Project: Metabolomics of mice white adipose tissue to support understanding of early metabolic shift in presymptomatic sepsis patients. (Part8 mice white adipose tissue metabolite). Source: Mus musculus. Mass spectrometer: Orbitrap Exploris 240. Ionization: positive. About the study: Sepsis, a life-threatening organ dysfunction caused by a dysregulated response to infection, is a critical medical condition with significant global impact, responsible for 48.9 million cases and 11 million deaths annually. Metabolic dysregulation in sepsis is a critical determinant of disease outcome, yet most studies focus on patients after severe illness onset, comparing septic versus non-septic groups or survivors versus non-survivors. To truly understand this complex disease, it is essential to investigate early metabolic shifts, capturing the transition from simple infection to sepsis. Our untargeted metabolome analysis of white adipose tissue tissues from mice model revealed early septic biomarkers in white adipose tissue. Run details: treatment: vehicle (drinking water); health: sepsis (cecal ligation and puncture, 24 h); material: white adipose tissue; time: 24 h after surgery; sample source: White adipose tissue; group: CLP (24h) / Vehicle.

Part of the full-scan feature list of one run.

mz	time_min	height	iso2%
386.113	4.87	6.1e5	-
222.656	4.87	5.2e5	-
361.172	4.87	1.9e5	-
205.118	4.88	1.7e6	-
345.213	4.88	9.9e5	-
252.159	4.88	8.3e5	-
260.160	4.88	3.6e5	-
232.124	4.88	3.4e5	-
171.113	4.88	2.5e5	-
463.241	4.88	2.4e5	-
460.252	4.88	2.3e5	-
703.207	4.89	3.8e5	-
375.235	4.89	3.4e5	-
322.672	4.89	3.3e5	-
317.182	4.89	3.3e5	-
639.462	4.89	3.2e5	-
317.218	4.89	3.0e5	-
639.371	4.89	2.9e5	-
703.107	4.89	2.9e5	-
639.553	4.89	2.8e5	-
781.340	4.89	2.7e5	-
639.280	4.89	2.4e5	-
256.097	4.89	2.4e5	-
781.118	4.89	2.0e5	-
331.198	4.90	9.3e5	-
345.225	4.90	8.5e5	-
358.712	4.90	6.9e5	-
703.308	4.90	3.1e5	-
304.187	4.90	2.8e5	-
703.407	4.90	2.6e5	-
104.963	4.90	1.9e5	-
435.202	4.91	5.6e5	-
402.246	4.91	2.3e5	-
359.240	4.92	1.4e6	-
476.278	4.92	4.6e5	-
165.041	4.92	3.8e5	-
270.648	4.92	2.5e5	-
153.066	4.93	1.6e6	-
251.064	4.93	9.7e5	-
113.035	4.93	7.7e5	-
154.050	4.93	5.7e5	-
260.197	4.93	4.4e5	-
628.258	4.93	2.9e5	-
81.033	4.93	2.5e5	-
117.055	4.93	2.0e5	-
359.265	4.95	5.1e5	-
356.745	4.95	4.0e5	-
238.144	4.95	2.7e5	-
291.672	4.95	2.6e5	-
388.256	4.95	2.6e5	-
454.806	4.95	2.0e5	-
398.203	4.96	5.0e5	-
397.172	4.96	2.9e5	-
272.682	4.96	2.7e5	-
403.230	4.97	4.3e5	-
301.151	4.97	4.2e5	-
112.051	4.97	3.8e5	-
176.092	4.98	7.0e5	-
360.188	4.98	3.8e5	-
144.066	4.98	2.6e5	-
540.069	4.98	2.3e5	-
131.070	4.99	4.5e5	-
349.203	4.99	2.6e5	-
331.198	4.99	2.6e5	-
719.422	4.99	2.3e5	-
539.819	4.99	2.1e5	-
488.247	4.99	2.0e5	-
239.103	5.00	1.6e6	-
478.108	5.00	7.0e5	-
225.121	5.00	4.4e5	-
485.733	5.00	4.3e5	-
405.228	5.00	3.4e5	-
260.160	5.00	2.9e5	-
244.129	5.00	2.8e5	-
417.246	5.00	2.6e5	-
788.941	5.00	2.2e5	-
385.129	5.00	2.2e5	-
631.355	5.00	2.1e5	-
126.066	5.01	1.3e6	-
222.112	5.01	1.1e6	-
336.096	5.01	5.8e5	-
375.235	5.01	4.3e5	-
344.182	5.01	4.0e5	-
389.251	5.01	3.7e5	-
246.206	5.01	2.8e5	-
380.732	5.01	2.2e5	-
678.386	5.01	2.2e5	-
340.198	5.02	6.9e5	-
246.145	5.02	3.0e5	-
487.360	5.02	2.6e5	-
402.234	5.04	1.2e6	-
359.264	5.04	8.6e5	-
257.113	5.04	6.2e5	-
437.250	5.04	4.5e5	-
429.192	5.04	4.2e5	-
326.182	5.04	2.3e5	-
387.271	5.05	1.8e6	-
515.192	5.05	1.1e6	-
80.049	5.05	9.0e5	-
471.220	5.05	8.2e5	-
